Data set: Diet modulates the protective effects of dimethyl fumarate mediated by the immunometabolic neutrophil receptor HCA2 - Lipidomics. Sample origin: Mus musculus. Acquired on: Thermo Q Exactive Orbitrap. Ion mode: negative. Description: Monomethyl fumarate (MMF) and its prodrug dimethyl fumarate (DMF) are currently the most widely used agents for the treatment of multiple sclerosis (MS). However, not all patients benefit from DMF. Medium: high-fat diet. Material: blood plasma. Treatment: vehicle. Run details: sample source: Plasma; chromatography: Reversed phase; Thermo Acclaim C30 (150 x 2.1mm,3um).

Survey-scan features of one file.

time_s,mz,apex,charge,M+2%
285,510.8823,4.2e4,-,-
285,473.2831,4.1e4,-,-
285,429.1516,3.9e4,-,-
285,481.3330,3.5e4,-,-
285,311.2021,3.4e4,-,-
287,281.2489,3.5e5,1,-
287,473.3644,2.9e5,1,-
287,381.1744,2.5e5,-,-
287,441.0888,1.4e5,1,-
287,495.3464,1.2e5,1,-
287,378.1540,1.0e5,1,-
287,366.2267,8.8e4,-,-
287,947.5917,8.2e4,1,-
287,547.9585,8.1e4,-,-
287,585.4881,8.0e4,-,-
287,834.5530,6.4e4,1,-
287,495.4067,6.2e4,-,-
287,683.9340,5.8e4,-,-
287,718.4475,5.4e4,-,-
287,689.1753,5.1e4,-,-
287,460.3313,4.6e4,-,-
287,485.2120,4.6e4,-,-
287,721.4641,4.5e4,-,-
287,621.1875,4.4e4,-,-
287,440.0810,4.1e4,-,-
287,983.5682,4.1e4,-,-
287,437.3106,4.0e4,-,-
287,350.2399,4.0e4,-,-
287,595.4361,3.7e4,-,-
289,622.4104,2.5e5,1,6
289,562.3892,2.2e5,1,-
289,664.3832,2.0e5,1,6
289,732.3707,1.4e5,1,9
289,800.3583,1.2e5,1,-
289,868.3462,1.0e5,1,-
289,936.3337,8.8e4,1,-
289,311.2961,7.3e4,-,-
289,1004.3214,7.0e4,1,-
289,708.4899,5.4e4,1,-
289,1072.3093,4.4e4,1,-
289,636.4313,4.2e4,1,-
289,564.9372,4.1e4,-,-
289,690.3989,3.8e4,1,-
289,789.4506,3.5e4,-,-
291,701.5286,1.6e5,1,15
291,729.1805,5.8e4,1,46
291,663.4740,5.2e4,1,-
291,603.4518,4.6e4,1,-
293,429.3747,7.7e4,1,-
294,958.5719,1.5e5,1,-
294,545.4223,9.9e4,1,-
294,433.3333,5.1e4,1,-
299,588.4041,1.5e5,-,-
299,603.3911,1.5e5,-,-
299,760.5201,1.5e5,-,-
300,737.2548,8.2e5,1,-
300,1441.8924,7.4e5,1,-
300,465.2700,5.6e5,-,-
300,491.3200,5.2e5,1,-
300,805.2419,4.9e5,1,-
300,1509.8782,3.5e5,1,-
300,1225.5478,3.4e5,-,-
300,832.2896,3.1e5,1,-
300,475.3798,2.1e5,-,-
300,987.6202,1.8e5,-,-
300,648.4252,1.7e5,-,-
300,615.4616,1.5e5,-,-
300,781.2803,1.4e5,-,-
300,591.2503,1.3e5,-,-
300,799.2251,1.1e5,-,-
300,465.0407,1.0e5,-,-
300,781.4695,7.9e4,-,-
303,1157.5611,7.4e5,1,31
303,523.2629,5.7e5,1,47
303,1577.8649,3.0e5,1,-
303,595.2630,2.9e5,-,-
303,1293.5337,2.7e5,-,-
303,645.3062,2.2e5,-,-
303,344.9979,2.0e5,-,-
303,713.2934,1.9e5,-,-
303,1009.2047,1.7e5,-,-
303,611.2349,1.6e5,-,-
303,435.3482,1.6e5,-,-
303,1361.5232,1.5e5,-,-
303,727.2261,1.5e5,-,-
303,663.2507,1.5e5,-,-
303,574.4567,1.4e5,-,-
303,1429.5107,1.4e5,-,-
303,917.2570,1.2e5,-,-
303,849.2679,1.1e5,-,-
303,659.2382,1.0e5,-,-
303,754.2445,1.0e5,-,-
303,487.3787,9.3e4,-,-
303,968.2643,9.2e4,-,-
303,863.2022,8.8e4,-,-
303,955.2323,8.8e4,-,-
303,858.5512,8.2e4,-,-
303,618.2700,7.4e4,-,-
304,593.4791,5.8e5,1,19
304,465.3390,3.7e5,-,-
304,873.2303,3.6e5,1,-
304,900.2770,2.1e5,-,-
304,941.2181,2.0e5,1,-
304,731.2370,1.2e5,-,-
304,459.3276,1.2e5,-,-
304,887.2456,1.2e5,-,-
304,751.2703,9.9e4,-,-
304,819.2581,9.2e4,-,-
304,431.3895,6.7e4,-,-
306,778.5307,2.5e5,1,-
310,752.5152,1.3e5,-,-
311,911.5702,5.6e4,1,-
312,951.5780,8.2e5,1,40
312,505.3363,1.1e5,1,-
312,1005.6330,1.0e5,1,-
312,564.9372,6.1e4,-,-
312,632.9257,4.8e4,-,-
312,792.8628,3.5e4,-,-
312,780.2043,3.5e4,-,-
315,509.3308,3.4e5,1,-
315,978.5976,3.1e5,1,18
315,449.3642,1.4e5,1,-
315,455.3901,8.2e4,1,-
315,471.3460,8.0e4,-,-
315,937.5837,5.9e4,-,-
315,510.8818,4.8e4,-,-
316,609.4743,1.8e5,1,-
316,508.3570,1.6e5,1,-
316,631.4566,3.9e4,-,-
318,573.4535,3.2e5,-,-
318,535.3086,1.2e5,1,-
318,595.4358,9.2e4,1,-
318,615.2957,7.3e4,-,-
318,751.2712,6.1e4,-,-
318,552.2985,5.5e4,-,-
318,724.8745,5.1e4,-,-
318,537.2798,4.7e4,-,-
318,636.4269,4.4e4,-,-
318,591.3915,4.3e4,-,-
318,576.4040,3.9e4,-,-
318,571.4375,3.6e4,1,-
318,739.2717,3.5e4,-,-
319,547.3085,1.9e5,1,-
319,472.3479,1.0e5,-,-
319,564.2986,8.9e4,1,-
319,683.2840,6.4e4,-,-
319,545.4216,5.4e4,-,-
319,591.3349,5.2e4,1,-
319,518.3623,3.7e4,-,-
322,610.4104,7.7e4,1,-
322,552.3685,6.1e4,-,-
322,550.3892,5.8e4,1,-
322,548.4095,4.5e4,1,-
323,492.3470,3.0e5,1,-
323,522.3939,2.0e5,1,-
323,582.4154,1.7e5,1,8
323,446.3320,7.0e4,1,-
323,608.4313,5.4e4,1,-
323,971.5084,3.6e4,-,-
325,422.3074,1.4e5,1,-
325,588.4318,1.1e5,1,-
329,501.3963,4.1e5,1,-
329,720.4612,3.6e4,1,-
330,494.3630,3.3e5,1,5
330,480.3105,7.5e4,-,-
330,463.3232,7.2e4,1,-
330,698.4791,5.0e4,1,-
330,798.5675,4.4e4,1,-
330,1413.7965,3.5e4,-,-
330,562.3505,3.4e4,1,-
333,947.5078,9.9e4,1,-
333,427.3226,5.8e4,-,-
335,670.9029,3.8e4,-,-
337,499.3794,5.3e4,-,-
339,1013.3311,1.4e5,-,-
339,504.4152,6.9e4,-,-
339,625.4287,6.2e4,-,-
339,816.5408,5.1e4,-,-
339,796.5519,4.1e4,-,-
340,923.5076,3.8e5,1,21
340,741.3825,3.3e5,1,-
340,809.3698,3.1e5,1,-
340,877.3572,3.0e5,1,-
340,762.5358,1.8e5,1,-
340,561.3238,1.6e5,-,-
340,945.3451,1.6e5,-,-
340,818.5574,1.3e5,-,-
340,690.3842,1.1e5,-,-
340,578.3146,1.1e5,-,-
340,663.3659,8.5e4,-,-
340,1013.4765,6.0e4,-,-
340,629.3119,4.0e4,-,-
340,522.3727,3.8e4,-,-
342,691.5043,3.2e5,1,-
342,705.3321,6.7e4,-,-
342,862.5828,5.3e4,-,-
345,631.4828,1.7e5,-,-
345,632.4864,1.1e5,-,-
345,945.4893,1.0e5,1,-
345,860.5691,5.5e4,-,-
348,804.5074,7.3e5,1,17
348,465.3410,3.2e5,-,-
348,940.4830,2.7e5,1,-
348,872.4946,2.2e5,-,-
348,300.0051,1.6e5,-,-
348,1008.4712,1.2e5,-,-
348,459.3274,1.2e5,-,-
348,474.1925,9.0e4,-,-
348,477.3958,8.6e4,-,-
348,429.1943,7.9e4,-,-
348,412.1924,7.7e4,-,-
348,460.3309,5.9e4,-,-
348,576.4312,5.8e4,-,-
348,429.1520,5.2e4,-,-
348,461.3068,5.0e4,-,-
349,283.2643,6.6e5,1,-
349,409.3115,6.5e5,1,-
349,293.1759,5.4e5,-,-
349,351.2518,4.4e5,1,-
349,315.0416,4.2e5,-,-
349,325.1844,3.8e5,1,-
349,520.9107,3.4e5,-,-
349,590.4469,3.0e5,1,-
349,861.4689,2.8e5,-,-
349,793.4815,2.7e5,1,-
349,997.4438,2.7e5,-,-
349,929.4568,2.7e5,1,-
349,675.4063,2.6e5,-,-
349,1109.6927,2.6e5,-,-
349,590.4202,2.5e5,-,-
349,588.8986,2.5e5,-,-
349,384.1920,2.4e5,-,-
349,691.1903,2.4e5,-,-
349,361.1636,2.3e5,-,-
349,311.1688,2.3e5,-,-
349,827.1654,2.3e5,-,-
349,1065.4317,2.2e5,1,-
349,503.4120,2.1e5,-,-
349,725.4928,2.1e5,-,-
349,413.2224,2.0e5,-,-
349,452.9229,2.0e5,-,-
349,339.1999,1.8e5,-,-
349,575.4693,1.8e5,1,-
349,623.2022,1.6e5,-,-
349,905.5215,1.6e5,1,-
349,523.3771,1.6e5,1,-
349,441.0884,1.6e5,-,-
349,534.9264,1.6e5,-,-
349,368.2417,1.5e5,-,-
349,555.2148,1.4e5,-,-
349,602.9143,1.3e5,-,-
349,487.2267,1.1e5,-,-
349,572.4362,1.1e5,-,-
349,341.9996,1.1e5,-,-
349,547.9580,1.0e5,-,-
349,265.1480,9.5e4,-,-
349,353.2004,9.0e4,-,-
349,525.3935,8.8e4,-,-
349,442.0928,8.7e4,-,-
349,316.9477,7.0e4,-,-
349,451.3800,7.0e4,-,-
349,578.8698,6.7e4,-,-
349,683.9328,6.4e4,-,-
349,718.4276,5.9e4,-,-
349,844.5707,5.7e4,-,-
349,384.9356,5.6e4,-,-
349,597.4518,4.3e4,-,-
352,1342.7493,3.5e5,-,-
352,650.4404,2.6e5,-,-
352,717.5201,2.2e5,1,-
352,602.4468,1.9e5,-,-
352,657.4995,1.6e5,-,-
352,881.5207,1.1e5,-,-
352,1344.7553,1.1e5,-,-
352,378.1537,1.1e5,-,-
352,615.9455,8.2e4,-,-
352,577.4849,5.5e4,-,-
355,656.8871,1.1e5,1,-
356,624.4264,6.3e5,1,-
356,564.4048,5.7e5,1,6
356,692.4143,1.1e5,1,-
356,760.4024,7.8e4,-,-
356,971.6284,6.9e4,1,-
356,828.3898,5.6e4,-,-
356,593.4071,5.0e4,-,-
356,339.3273,3.7e4,-,-
359,901.5489,4.4e4,1,-
362,1368.7671,2.0e5,1,30
362,847.5970,4.3e4,1,-
362,786.5108,4.3e4,-,-
362,1436.7554,3.7e4,1,35
363,490.3584,8.8e4,1,-
365,655.4241,1.5e5,1,11
365,536.3896,1.1e5,1,-
365,866.5584,4.7e4,-,-
365,1253.7746,4.1e4,1,-
365,806.5644,3.9e4,1,-
366,560.4368,2.5e5,1,6
366,573.4546,2.0e5,1,-
366,640.3698,8.9e4,1,-
366,572.4370,6.0e4,-,-
366,595.4362,5.3e4,1,-
368,590.4475,2.9e5,1,6
368,842.5580,1.8e5,1,-
368,461.3648,4.1e4,-,-
369,1472.8152,4.4e4,1,-
371,780.5481,2.5e5,1,16
371,841.5044,4.6e4,1,-
371,848.5363,4.4e4,1,-
372,746.5006,5.8e4,1,-
375,705.5209,1.1e5,1,12
375,645.4997,6.3e4,1,-
375,479.3573,3.8e4,1,-
375,931.5375,3.5e4,1,-
377,604.4634,5.6e5,1,7
377,762.5102,2.3e5,1,12
377,1339.7059,6.2e4,1,38
377,818.5570,5.3e4,1,-
377,1004.1911,4.5e4,1,38
377,1135.7086,4.1e4,1,-
378,1394.7820,5.4e4,1,34
382,769.5519,8.6e4,1,-
382,750.5375,5.7e4,1,-
382,704.5328,4.5e4,-,-
383,1534.8496,1.7e5,1,34
383,911.4630,1.0e5,2,-
383,919.4609,6.0e4,2,-
385,1119.7165,3.1e5,1,37
385,1234.7424,6.6e4,1,-
385,586.4521,6.2e4,1,-
387,1356.7656,4.7e5,1,34
387,1470.8117,2.2e5,1,49
387,817.5044,2.1e5,1,15
387,735.5312,1.9e5,1,15
387,903.4661,1.2e5,2,-
387,637.4334,1.1e5,-,-
387,1424.7540,9.5e4,1,-
387,782.4996,8.4e4,1,27
387,675.5099,7.6e4,1,-
387,1133.6951,6.2e4,1,-
387,1492.7395,4.6e4,1,-
388,616.4629,2.0e5,1,-
388,1323.7111,6.7e4,1,-
388,947.5048,6.4e4,1,-
388,829.4894,6.4e4,-,-
388,1539.8015,4.7e4,-,-
388,873.5141,4.3e4,-,-
388,803.5190,4.1e4,-,-
388,885.4921,3.5e4,1,-
390,925.5239,2.0e5,1,20
390,1388.7910,2.0e5,1,31
390,738.5096,1.7e5,1,21
390,1269.7329,6.7e4,1,-
390,632.9252,5.2e4,-,-
390,553.4250,5.0e4,1,-
390,731.5364,4.9e4,-,-
390,1337.7204,4.5e4,1,-
390,567.3366,3.9e4,-,-
391,642.4399,2.0e5,1,-
391,577.4509,1.1e5,-,-
391,854.4991,1.0e5,-,-
391,846.4029,8.2e4,1,-
391,778.4148,7.6e4,1,-
391,914.3908,7.0e4,1,-
391,710.4276,6.5e4,1,-
391,1050.3648,6.0e4,-,-
391,982.3780,5.9e4,-,-
391,659.4301,5.8e4,-,-
391,1456.7731,4.7e4,-,-
391,881.5206,3.8e4,-,-
392,531.4430,1.3e5,1,-
392,857.5191,1.1e5,1,24
392,636.4626,5.0e4,1,-
392,506.4301,3.7e4,-,-
394,845.5753,4.8e4,-,-
395,724.8746,5.5e4,-,-
395,612.4681,3.8e4,-,-
397,793.5041,3.1e5,1,13
397,805.4882,3.8e4,-,-
397,792.8625,3.5e4,-,-
398,761.5465,5.3e5,1,12
398,701.5250,1.7e5,1,-
398,638.4416,1.4e5,1,10
398,474.3626,1.2e5,1,-
398,872.5467,1.2e5,1,19
398,578.4201,1.1e5,1,-
398,829.5340,1.1e5,1,16
398,897.5216,7.0e4,1,-
398,965.5093,5.8e4,1,-
398,861.4917,4.3e4,1,-
400,905.5206,1.5e5,1,18
400,1033.4967,4.3e4,1,-
400,1101.4843,3.7e4,-,-
401,618.4783,7.9e5,1,6
401,520.3777,7.1e4,1,-
401,686.4662,4.6e4,1,-
401,821.5186,3.9e4,-,-
403,1305.7548,2.3e5,1,27
403,610.4461,8.4e4,1,-
403,1259.7477,8.2e4,1,-
